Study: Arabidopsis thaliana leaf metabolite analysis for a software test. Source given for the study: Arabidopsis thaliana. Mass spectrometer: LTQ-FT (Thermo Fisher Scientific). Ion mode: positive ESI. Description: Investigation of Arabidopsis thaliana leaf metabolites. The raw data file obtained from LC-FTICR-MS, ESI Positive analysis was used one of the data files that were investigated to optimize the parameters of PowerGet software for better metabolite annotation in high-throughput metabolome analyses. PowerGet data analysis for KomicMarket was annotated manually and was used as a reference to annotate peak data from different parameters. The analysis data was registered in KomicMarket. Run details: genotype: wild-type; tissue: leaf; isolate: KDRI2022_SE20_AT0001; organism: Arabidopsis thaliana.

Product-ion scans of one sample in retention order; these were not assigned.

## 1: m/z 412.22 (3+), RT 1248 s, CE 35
1) 343.84/100%
2) 394.13/48%
3) 400.07/14%
4) 504.40/13%
5) 403.12/13%
6) 381.17/12%
7) 395.12/12%
8) 368.14/11%
9) 637.32/7%
10) 498.87/7%

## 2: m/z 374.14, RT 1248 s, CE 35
1) 338.94/100%
2) 320.92/49%
3) 127.21/31%
4) 230.82/25%
5) 216.93/20%
6) 249.08/16%
7) 303.04/13%
8) 337.94/12%
9) 248.10/11%
10) 199.09/10%

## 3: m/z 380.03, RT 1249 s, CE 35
1) 311.89/100%
2) 335.12/10%
3) 336.17/3%

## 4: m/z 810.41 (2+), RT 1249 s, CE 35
1) 736.57/100%
2) 680.02/56%
3) 788.08/25%
4) 1164.51/18%
5) 722.59/16%
6) 737.41/11%
7) 793.11/11%
8) 1065.43/9%
9) 1221.45/9%
10) 666.38/8%

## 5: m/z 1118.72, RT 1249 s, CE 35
1) 1100.62/100%
2) 942.26/86%
3) 839.31/66%
4) 840.51/57%
5) 1101.42/52%
6) 649.13/48%
7) 616.17/48%
8) 829.43/47%
9) 1058.29/44%
10) 998.88/41%

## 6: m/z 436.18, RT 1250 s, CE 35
1) 256.69/100%
2) 418.07/90%
3) 224.14/58%
4) 195.07/47%
5) 154.94/36%
6) 392.08/35%
7) 404.24/30%
8) 419.05/28%
9) 391.26/28%
10) 379.28/27%

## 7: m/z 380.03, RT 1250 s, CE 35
1) 311.96/100%
2) 311.33/15%
3) 335.07/6%

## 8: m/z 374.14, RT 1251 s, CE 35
1) 338.94/100%
2) 320.91/59%
3) 231.06/28%
4) 217.06/25%
5) 127.02/18%
6) 248.90/16%
7) 338.10/15%
8) 302.94/14%
9) 356.08/12%
10) 240.78/10%

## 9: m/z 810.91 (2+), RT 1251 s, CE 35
1) 736.30/100%
2) 680.00/93%
3) 736.94/70%
4) 788.10/32%
5) 1164.51/28%
6) 722.57/23%
7) 666.04/21%
8) 1065.42/18%
9) 1165.45/17%
10) 793.45/14%

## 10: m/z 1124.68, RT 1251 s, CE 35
1) 1066.59/100%
2) 1065.58/73%
3) 1106.60/26%
4) 1105.65/15%
5) 995.64/8%
6) 994.64/6%
7) 1038.62/4%
8) 1037.71/4%
9) 1096.60/4%
10) 864.47/2%

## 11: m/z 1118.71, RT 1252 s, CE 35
1) 1100.49/100%
2) 957.38/88%
3) 1077.09/82%
4) 956.55/62%
5) 803.44/49%
6) 1004.40/47%
7) 907.15/32%
8) 612.28/31%
9) 925.63/29%
10) 914.44/28%

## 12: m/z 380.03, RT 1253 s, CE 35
1) 311.90/100%

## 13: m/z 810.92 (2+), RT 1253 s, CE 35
1) 736.33/100%
2) 736.94/76%
3) 679.84/63%
4) 787.96/33%
5) 680.51/29%
6) 1164.42/28%
7) 722.62/26%
8) 666.24/23%
9) 1165.53/14%
10) 1221.55/12%

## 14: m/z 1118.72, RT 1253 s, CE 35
1) 956.25/100%
2) 999.20/65%
3) 660.14/62%
4) 774.69/60%
5) 934.32/54%
6) 681.15/52%
7) 1097.24/52%
8) 1030.75/50%
9) 804.61/49%
10) 1073.48/47%

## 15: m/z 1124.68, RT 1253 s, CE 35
1) 1066.63/100%
2) 1065.71/45%
3) 1106.66/26%
4) 1105.77/10%
5) 995.56/7%
6) 994.62/4%
7) 1038.72/4%
8) 1096.64/4%

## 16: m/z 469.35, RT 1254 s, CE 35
1) 335.06/100%
2) 317.11/35%
3) 451.19/32%
4) 452.15/20%
5) 307.04/13%
6) 424.09/13%
7) 209.13/12%
8) 206.11/11%
9) 323.16/10%
10) 318.09/10%

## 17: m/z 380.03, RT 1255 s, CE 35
1) 311.93/100%

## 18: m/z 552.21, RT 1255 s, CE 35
1) 343.01/100%
2) 534.06/88%
3) 508.12/55%
4) 534.98/53%
5) 464.30/32%
6) 488.77/31%
7) 524.33/27%
8) 533.36/26%
9) 362.17/21%
10) 536.06/20%

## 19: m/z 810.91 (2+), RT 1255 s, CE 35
1) 736.23/100%
2) 736.92/97%
3) 679.76/49%
4) 680.43/38%
5) 788.02/30%
6) 1164.45/30%
7) 722.65/26%
8) 1221.51/13%
9) 1165.52/13%
10) 1065.49/12%

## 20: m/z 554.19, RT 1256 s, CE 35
1) 385.03/100%
2) 547.64/94%
3) 355.02/88%
4) 209.05/77%
5) 518.84/69%
6) 533.65/66%
7) 542.27/59%
8) 510.25/58%
9) 538.57/57%
10) 528.55/55%

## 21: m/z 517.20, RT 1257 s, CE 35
1) 473.18/100%
2) 338.20/82%
3) 499.35/58%
4) 500.19/33%
5) 467.92/30%
6) 391.21/26%
7) 356.99/16%
8) 413.22/15%
9) 306.14/13%
10) 468.53/13%

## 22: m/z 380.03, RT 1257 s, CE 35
1) 311.91/100%

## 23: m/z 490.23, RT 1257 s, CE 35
1) 446.21/100%
2) 375.03/84%
3) 474.17/53%
4) 427.06/49%
5) 357.24/48%
6) 472.22/43%
7) 473.10/36%
8) 345.14/27%
9) 329.18/24%
10) 445.33/24%

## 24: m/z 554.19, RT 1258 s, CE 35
1) 384.91/100%
2) 547.65/56%
3) 355.03/36%
4) 402.63/33%
5) 457.26/31%
6) 451.39/30%
7) 209.08/29%
8) 534.22/23%
9) 518.50/21%
10) 538.74/21%

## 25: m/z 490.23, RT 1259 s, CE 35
1) 375.19/100%
2) 446.21/96%
3) 427.09/60%
4) 474.09/59%
5) 472.17/45%
6) 357.17/42%
7) 473.03/27%
8) 444.63/26%
9) 329.12/25%
10) 328.07/21%

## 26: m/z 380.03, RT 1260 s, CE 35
1) 311.94/100%

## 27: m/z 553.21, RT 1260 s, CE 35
1) 425.92/100%
2) 541.76/94%
3) 456.98/60%
4) 344.00/54%
5) 509.16/41%
6) 547.47/41%
7) 533.56/33%
8) 451.25/29%
9) 527.52/28%
10) 451.93/28%

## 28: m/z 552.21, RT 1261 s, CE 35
1) 342.96/100%
2) 325.11/30%
3) 534.32/3%
4) 307.08/3%
5) 508.33/2%

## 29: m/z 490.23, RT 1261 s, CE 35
1) 375.16/100%
2) 446.33/78%
3) 471.93/61%
4) 474.12/52%
5) 427.09/41%
6) 357.12/41%
7) 454.76/33%
8) 472.66/24%
9) 473.32/21%
10) 425.21/17%

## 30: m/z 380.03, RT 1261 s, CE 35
1) 311.85/100%

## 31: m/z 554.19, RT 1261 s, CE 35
1) 542.03/100%
2) 209.21/43%
3) 384.71/38%
4) 536.58/36%
5) 426.20/36%
6) 534.35/34%
7) 547.45/33%
8) 533.52/31%
9) 481.60/31%
10) 530.15/30%

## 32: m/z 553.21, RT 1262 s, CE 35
1) 541.84/100%
2) 533.95/88%
3) 451.46/60%
4) 538.18/58%
5) 425.88/56%
6) 496.33/54%
7) 508.35/50%
8) 474.22/49%
9) 535.23/45%
10) 477.26/39%

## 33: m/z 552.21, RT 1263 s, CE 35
1) 534.15/100%
2) 342.83/63%
3) 508.18/58%
4) 519.91/36%
5) 476.12/30%
6) 492.03/29%
7) 491.00/28%
8) 390.13/27%
9) 525.07/26%
10) 536.40/23%

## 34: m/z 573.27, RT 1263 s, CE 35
1) 452.14/100%
2) 450.16/32%
3) 432.15/17%
4) 311.16/8%
5) 433.20/7%
6) 451.15/3%

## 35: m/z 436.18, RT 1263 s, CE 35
1) 239.00/100%
2) 418.17/74%
3) 392.12/52%
4) 256.08/36%
5) 256.92/34%
6) 373.02/25%
7) 195.04/23%
8) 419.14/21%
9) 417.22/18%
10) 349.92/16%

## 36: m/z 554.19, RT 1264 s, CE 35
1) 547.65/100%
2) 536.32/79%
3) 538.53/68%
4) 534.07/56%
5) 518.69/51%
6) 466.85/49%
7) 528.04/42%
8) 460.61/39%
9) 505.08/35%
10) 456.79/34%

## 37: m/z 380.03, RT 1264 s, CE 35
1) 311.89/100%

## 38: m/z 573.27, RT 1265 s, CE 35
1) 452.11/100%
2) 450.13/32%
3) 432.19/18%
4) 311.14/7%
5) 433.17/7%

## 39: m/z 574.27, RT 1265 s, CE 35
1) 452.20/100%
2) 453.17/69%
3) 450.18/29%
4) 451.18/27%
5) 432.17/24%
6) 433.19/24%
7) 311.15/9%
8) 434.18/9%
9) 312.17/6%

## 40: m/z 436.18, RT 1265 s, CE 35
1) 239.05/100%
2) 256.81/71%
3) 418.69/12%
4) 255.82/10%
5) 179.19/8%
6) 400.85/6%
7) 417.94/5%
8) 147.24/5%
9) 155.16/5%
10) 392.20/4%

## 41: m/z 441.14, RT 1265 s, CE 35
1) 339.10/100%
2) 279.20/4%
3) 201.17/2%

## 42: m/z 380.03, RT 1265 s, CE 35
1) 311.90/100%

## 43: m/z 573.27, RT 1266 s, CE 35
1) 452.12/100%
2) 450.16/34%
3) 432.19/17%
4) 311.12/8%
5) 433.21/8%
6) 434.28/2%

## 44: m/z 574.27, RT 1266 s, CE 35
1) 452.25/100%
2) 453.19/66%
3) 451.30/32%
4) 450.23/30%
5) 432.18/28%
6) 433.18/25%
7) 311.18/11%
8) 434.13/9%
9) 312.22/5%

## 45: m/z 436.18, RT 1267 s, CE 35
1) 239.10/100%
2) 256.54/53%
3) 418.22/38%
4) 404.29/22%
5) 392.18/22%
6) 195.14/14%
7) 257.16/13%
8) 420.79/13%
9) 419.06/12%
10) 407.96/12%

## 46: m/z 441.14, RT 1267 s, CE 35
1) 339.11/100%
2) 279.16/4%
3) 340.15/3%

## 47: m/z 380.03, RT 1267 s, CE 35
1) 311.89/100%
2) 217.06/5%

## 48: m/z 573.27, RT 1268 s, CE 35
1) 452.10/100%
2) 450.10/34%
3) 432.17/18%
4) 311.21/7%
5) 433.16/7%

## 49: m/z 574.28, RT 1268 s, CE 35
1) 452.16/100%
2) 453.19/72%
3) 450.12/32%
4) 451.17/29%
5) 432.17/28%
6) 433.19/26%
7) 311.14/11%
8) 434.21/8%
9) 312.12/7%

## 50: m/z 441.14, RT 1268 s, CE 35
1) 339.07/100%
2) 279.05/5%
3) 201.03/3%

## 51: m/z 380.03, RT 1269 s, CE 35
1) 311.89/100%
2) 217.09/14%
3) 218.14/2%

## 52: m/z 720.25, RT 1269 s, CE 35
1) 657.14/100%
2) 702.31/93%
3) 604.09/68%
4) 672.27/57%
5) 701.57/56%
6) 662.45/50%
7) 632.71/49%
8) 703.48/41%
9) 603.16/40%
10) 536.95/39%

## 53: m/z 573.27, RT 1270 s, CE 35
1) 452.13/100%
2) 450.18/32%
3) 432.16/19%
4) 311.16/9%
5) 433.15/8%
6) 309.17/2%

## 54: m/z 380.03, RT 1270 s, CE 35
1) 311.89/100%
2) 217.08/18%
3) 218.17/4%

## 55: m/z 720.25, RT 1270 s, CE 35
1) 701.68/100%
2) 603.92/84%
3) 702.51/71%
4) 650.82/70%
5) 657.16/66%
6) 635.61/57%
7) 703.15/50%
8) 676.12/50%
9) 663.04/40%
10) 520.73/40%

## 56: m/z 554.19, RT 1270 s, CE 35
1) 547.88/100%
2) 542.03/88%
3) 490.00/47%
4) 209.15/40%
5) 426.01/39%
6) 539.35/38%
7) 467.98/37%
8) 518.58/36%
9) 355.07/36%
10) 542.70/34%

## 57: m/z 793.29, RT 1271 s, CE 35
1) 775.03/100%
2) 573.14/24%
3) 749.13/20%
4) 757.14/15%
5) 599.13/11%
6) 617.03/9%
7) 626.13/6%
8) 670.09/5%
9) 731.24/4%
10) 652.13/3%

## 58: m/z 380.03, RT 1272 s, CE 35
1) 311.88/100%
2) 217.09/20%
3) 218.14/5%

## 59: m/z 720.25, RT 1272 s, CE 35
1) 603.96/100%
2) 657.29/56%
3) 702.25/52%
4) 617.31/31%
5) 557.34/28%
6) 646.68/26%
7) 676.11/25%
8) 672.28/23%
9) 624.80/23%
10) 558.09/20%

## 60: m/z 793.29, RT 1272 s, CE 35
1) 775.03/100%
2) 749.22/22%
3) 573.13/20%
4) 757.15/17%
5) 599.09/13%
6) 617.17/8%
7) 731.13/6%
8) 670.04/6%
9) 626.07/5%
10) 748.55/5%

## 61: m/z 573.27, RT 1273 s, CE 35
1) 452.12/100%
2) 450.20/39%
3) 432.17/25%
4) 433.19/11%
5) 311.20/10%
6) 309.13/3%
7) 434.19/2%
8) 411.28/2%

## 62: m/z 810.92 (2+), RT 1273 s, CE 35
1) 736.28/100%
2) 736.93/80%
3) 679.77/53%
4) 680.56/37%
5) 788.05/30%
6) 1164.45/29%
7) 666.00/21%
8) 1065.41/17%
9) 1165.53/15%
10) 793.45/14%

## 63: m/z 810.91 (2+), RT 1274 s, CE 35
1) 736.27/100%
2) 680.04/96%
3) 736.92/73%
4) 788.09/37%
5) 1164.47/27%
6) 722.65/23%
7) 666.00/23%
8) 793.21/15%
9) 1165.49/14%
10) 1065.40/13%

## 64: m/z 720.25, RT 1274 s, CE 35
1) 702.19/100%
2) 603.46/56%
3) 656.65/48%
4) 658.35/35%
5) 558.09/33%
6) 503.43/33%
7) 557.46/31%
8) 418.16/30%
9) 650.17/28%
10) 604.15/27%

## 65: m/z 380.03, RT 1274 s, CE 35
1) 311.88/100%
2) 217.12/11%
3) 218.20/2%

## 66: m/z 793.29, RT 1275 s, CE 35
1) 775.03/100%
2) 749.09/24%
3) 573.10/22%
4) 599.11/15%
5) 757.07/15%
6) 617.07/8%
7) 670.02/6%
8) 626.10/6%
9) 730.92/5%
10) 287.10/5%

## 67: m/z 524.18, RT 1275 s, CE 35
1) 408.05/100%
2) 506.26/93%
3) 479.87/91%
4) 492.71/68%
5) 461.04/54%
6) 362.19/47%
7) 509.31/34%
8) 377.29/28%
9) 379.93/27%
10) 411.09/26%

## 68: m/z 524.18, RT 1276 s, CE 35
1) 506.14/100%
2) 480.14/71%
3) 362.28/28%
4) 395.40/21%
5) 372.71/19%
6) 361.14/19%
7) 507.24/19%
8) 494.14/19%
9) 307.60/18%
10) 436.33/16%

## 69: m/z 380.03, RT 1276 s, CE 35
1) 311.97/100%
2) 311.20/15%
3) 217.10/5%
4) 310.06/3%

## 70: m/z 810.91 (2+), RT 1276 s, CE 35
1) 736.51/100%
2) 679.98/52%
3) 1164.46/18%
4) 665.97/15%
5) 788.03/14%
6) 722.58/12%
7) 737.42/9%
8) 1165.54/9%
9) 793.01/9%
10) 1065.42/8%

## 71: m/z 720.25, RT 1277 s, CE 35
1) 702.14/100%
2) 557.28/70%
3) 598.65/69%
4) 663.13/61%
5) 676.12/59%
6) 703.11/46%
7) 406.12/41%
8) 631.26/29%
9) 604.02/29%
10) 540.25/27%

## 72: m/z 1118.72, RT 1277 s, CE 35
1) 1070.31/100%
2) 955.14/54%
3) 1061.96/50%
4) 1100.21/48%
5) 1086.18/42%
6) 1103.30/39%
7) 937.99/36%
8) 885.28/34%
9) 1074.51/33%
10) 544.72/29%

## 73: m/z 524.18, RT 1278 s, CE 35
1) 506.25/100%
2) 488.42/64%
3) 479.51/59%
4) 478.15/39%
5) 453.11/38%
6) 496.39/31%
7) 362.25/29%
8) 360.23/29%
9) 467.23/29%
10) 373.02/27%

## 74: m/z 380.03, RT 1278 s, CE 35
1) 311.93/100%

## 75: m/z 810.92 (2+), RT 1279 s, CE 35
1) 736.53/100%
2) 679.98/53%
3) 1164.52/17%
4) 722.60/14%
5) 788.46/13%
6) 665.98/11%
7) 1165.51/9%
8) 787.75/8%
9) 1065.48/8%
10) 1221.48/7%

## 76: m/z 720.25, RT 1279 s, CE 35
1) 702.24/100%
2) 635.13/72%
3) 703.11/58%
4) 585.81/52%
5) 604.10/48%
6) 638.54/36%
7) 418.41/31%
8) 701.22/31%
9) 629.42/21%
10) 605.05/21%

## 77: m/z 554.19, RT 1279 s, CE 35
1) 533.83/100%
2) 209.20/88%
3) 468.60/85%
4) 547.59/81%
5) 425.84/79%
6) 526.19/57%
7) 451.27/57%
8) 384.89/50%
9) 542.13/49%
10) 332.70/49%

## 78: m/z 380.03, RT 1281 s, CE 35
1) 311.93/100%

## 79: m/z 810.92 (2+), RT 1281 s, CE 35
1) 736.54/100%
2) 679.98/47%
3) 788.07/19%
4) 1164.42/15%
5) 666.03/12%
6) 793.56/9%
7) 1165.51/9%
8) 737.36/7%
9) 1221.56/7%
10) 723.01/7%

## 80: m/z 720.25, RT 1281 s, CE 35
1) 604.15/100%
2) 702.37/94%
3) 701.32/54%
4) 605.09/49%
5) 707.26/46%
6) 599.25/46%
7) 694.93/44%
8) 586.05/44%
9) 557.32/39%
10) 703.24/37%

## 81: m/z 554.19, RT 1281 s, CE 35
1) 547.44/100%
2) 542.00/83%
3) 481.38/80%
4) 426.11/64%
5) 466.43/60%
6) 534.19/58%
7) 461.01/51%
8) 533.34/51%
9) 539.76/49%
10) 468.67/41%

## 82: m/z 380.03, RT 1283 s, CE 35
1) 311.91/100%

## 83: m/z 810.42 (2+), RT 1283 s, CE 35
1) 736.52/100%
2) 679.75/30%
3) 680.47/20%
4) 788.03/18%
5) 1164.46/17%
6) 722.97/8%
7) 793.47/7%
8) 1221.51/7%
9) 1165.54/7%
10) 666.49/7%

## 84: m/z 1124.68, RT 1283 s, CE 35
1) 1066.60/100%
2) 1106.59/23%
3) 1065.58/13%
4) 995.54/7%
5) 1038.65/4%
6) 1096.66/3%
7) 1105.86/3%

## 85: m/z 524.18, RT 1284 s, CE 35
1) 480.06/100%
2) 506.04/74%
3) 507.36/42%
4) 505.42/34%
5) 464.19/26%
6) 373.08/25%
7) 362.14/24%
8) 357.33/21%
9) 296.24/20%
10) 351.26/20%

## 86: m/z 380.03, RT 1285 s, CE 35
1) 311.94/100%

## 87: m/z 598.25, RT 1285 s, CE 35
1) 553.86/100%
2) 516.94/78%
3) 580.13/58%
4) 589.58/31%
5) 564.80/31%
6) 535.16/30%
7) 551.97/29%
8) 561.88/29%
9) 469.23/29%
10) 513.90/28%

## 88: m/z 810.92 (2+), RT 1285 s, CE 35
1) 736.53/100%
2) 679.75/28%
3) 680.46/26%
4) 1164.50/19%
5) 722.59/13%
6) 1165.50/11%
7) 787.77/11%
8) 666.43/9%
9) 788.39/9%
10) 665.76/8%

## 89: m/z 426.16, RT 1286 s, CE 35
1) 334.92/100%
2) 316.84/18%
3) 390.99/9%
4) 231.09/7%
5) 408.38/4%
6) 212.88/4%
7) 315.81/3%

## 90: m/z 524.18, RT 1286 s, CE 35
1) 408.16/100%
2) 505.56/75%
3) 461.06/72%
4) 480.12/67%
5) 494.08/55%
6) 395.22/51%
7) 328.25/46%
8) 355.18/45%
9) 506.29/43%
10) 361.94/37%

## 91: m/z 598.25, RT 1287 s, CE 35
1) 560.40/100%
2) 554.11/94%
3) 468.10/78%
4) 510.13/71%
5) 400.87/36%
6) 580.17/36%
7) 582.10/32%
8) 449.87/23%
9) 579.41/21%
10) 436.31/19%

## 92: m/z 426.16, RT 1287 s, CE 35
1) 334.93/100%
2) 316.76/17%
3) 391.09/9%
4) 230.93/8%
5) 408.76/3%
6) 212.87/3%
7) 315.88/3%

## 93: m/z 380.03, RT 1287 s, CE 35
1) 311.89/100%

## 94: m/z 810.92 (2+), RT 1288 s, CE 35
1) 736.30/100%
2) 679.99/96%
3) 736.94/73%
4) 788.05/33%
5) 1164.45/26%
6) 722.53/21%
7) 793.47/16%
8) 1165.58/14%
9) 665.77/13%
10) 1065.48/12%

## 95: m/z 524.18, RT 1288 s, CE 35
1) 480.26/100%
2) 506.08/81%
3) 361.65/30%
4) 465.00/24%
5) 478.30/20%
6) 509.29/19%
7) 506.78/18%
8) 394.07/17%
9) 313.31/16%
10) 372.65/15%

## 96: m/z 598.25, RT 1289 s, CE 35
1) 468.27/100%
2) 510.15/64%
3) 554.09/59%
4) 580.26/53%
5) 467.29/31%
6) 549.91/22%
7) 418.21/17%
8) 552.18/15%
9) 511.60/15%
10) 450.12/13%

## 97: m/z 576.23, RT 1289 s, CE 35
1) 513.32/100%
2) 414.18/77%
3) 413.25/75%
4) 514.28/59%
5) 532.21/44%
6) 561.65/39%
7) 558.22/37%
8) 557.46/34%
9) 489.77/29%
10) 396.41/29%

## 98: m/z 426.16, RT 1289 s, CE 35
1) 334.92/100%
2) 316.68/20%
3) 391.03/7%
4) 231.15/5%
5) 408.47/3%
6) 212.52/2%

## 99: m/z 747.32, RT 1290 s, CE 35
1) 626.13/100%
2) 464.26/29%
3) 585.12/14%
4) 624.21/11%
5) 462.20/4%

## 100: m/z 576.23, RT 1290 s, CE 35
1) 413.25/100%
2) 453.11/57%
3) 558.31/53%
4) 513.38/52%
5) 395.28/43%
6) 414.27/39%
7) 396.27/38%
8) 557.30/38%
9) 514.30/32%
10) 455.34/30%

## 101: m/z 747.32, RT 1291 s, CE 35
1) 626.19/100%
2) 464.24/27%
3) 585.15/16%
4) 625.40/13%
5) 624.21/12%
6) 462.08/5%
7) 463.49/3%

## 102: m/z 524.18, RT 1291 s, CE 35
1) 506.16/100%
2) 480.15/61%
3) 505.48/39%
4) 357.19/38%
5) 423.70/30%
6) 482.24/27%
7) 451.28/24%
8) 463.15/22%
9) 361.06/21%
10) 421.40/21%

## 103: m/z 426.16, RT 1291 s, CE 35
1) 334.89/100%
2) 316.84/19%
3) 391.04/10%
4) 231.04/8%
5) 212.96/4%
6) 315.80/3%
7) 408.16/2%
8) 408.81/2%

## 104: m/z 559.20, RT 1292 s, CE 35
1) 381.31/100%
2) 529.31/91%
3) 379.16/70%
4) 397.27/59%
5) 541.33/56%
6) 511.28/55%
7) 425.13/53%
8) 323.24/52%
9) 501.30/27%
10) 443.16/26%

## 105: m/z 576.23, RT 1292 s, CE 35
1) 558.26/100%
2) 514.20/94%
3) 557.26/84%
4) 532.41/46%
5) 413.19/40%
6) 519.06/39%
7) 513.18/37%
8) 477.35/35%
9) 527.30/33%
10) 515.20/28%

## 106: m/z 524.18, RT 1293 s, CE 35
1) 506.22/100%
2) 480.15/49%
3) 499.98/19%
4) 459.11/14%
5) 355.37/13%
6) 306.01/13%
7) 410.90/13%
8) 478.29/12%
9) 427.75/12%
10) 380.52/11%

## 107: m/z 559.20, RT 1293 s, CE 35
1) 381.25/100%
2) 529.41/70%
3) 541.23/57%
4) 425.12/57%
5) 379.24/54%
6) 397.30/52%
7) 443.16/39%
8) 323.23/36%
9) 511.24/28%
10) 501.26/28%

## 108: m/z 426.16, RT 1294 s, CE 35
1) 334.99/100%
2) 316.80/17%
3) 390.89/8%
4) 231.01/7%
5) 408.59/6%
6) 213.08/2%

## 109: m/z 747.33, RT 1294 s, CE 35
1) 626.17/100%
2) 464.13/30%
3) 585.16/14%
4) 625.33/12%
5) 624.20/11%
6) 462.19/5%

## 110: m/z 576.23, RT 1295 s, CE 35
1) 413.22/100%
2) 414.30/64%
3) 558.23/59%
4) 508.34/53%
5) 453.33/52%
6) 548.32/28%
7) 512.85/28%
8) 434.03/25%
9) 490.22/25%
10) 514.31/24%

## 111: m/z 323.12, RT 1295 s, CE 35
1) 305.99/100%

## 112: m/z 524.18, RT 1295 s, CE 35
1) 506.33/100%
2) 480.12/88%
3) 492.26/30%
4) 361.88/28%
5) 505.50/25%
6) 353.16/22%
7) 311.74/19%
8) 465.75/19%
9) 463.17/18%
10) 313.18/17%

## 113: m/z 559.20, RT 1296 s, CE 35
1) 381.25/100%
2) 529.31/64%
3) 425.16/44%
4) 541.30/42%
5) 397.25/34%
6) 443.18/30%
7) 501.29/24%
8) 323.23/15%
9) 379.22/13%
10) 511.19/11%

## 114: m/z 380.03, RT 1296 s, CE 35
1) 312.10/100%
2) 311.39/17%

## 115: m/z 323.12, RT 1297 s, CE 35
1) 305.96/100%

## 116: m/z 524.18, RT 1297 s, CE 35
1) 479.99/100%
2) 506.37/67%
3) 372.90/44%
4) 492.14/32%
5) 352.95/29%
6) 505.39/26%
7) 497.18/23%
8) 357.08/19%
9) 267.50/17%
10) 415.46/15%

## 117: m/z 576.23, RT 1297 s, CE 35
1) 413.44/100%
2) 414.26/56%
3) 528.37/52%
4) 558.16/43%
5) 435.18/35%
6) 514.36/35%
7) 460.22/29%
8) 532.34/29%
9) 331.24/27%
10) 379.07/27%

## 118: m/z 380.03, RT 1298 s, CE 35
1) 311.87/100%
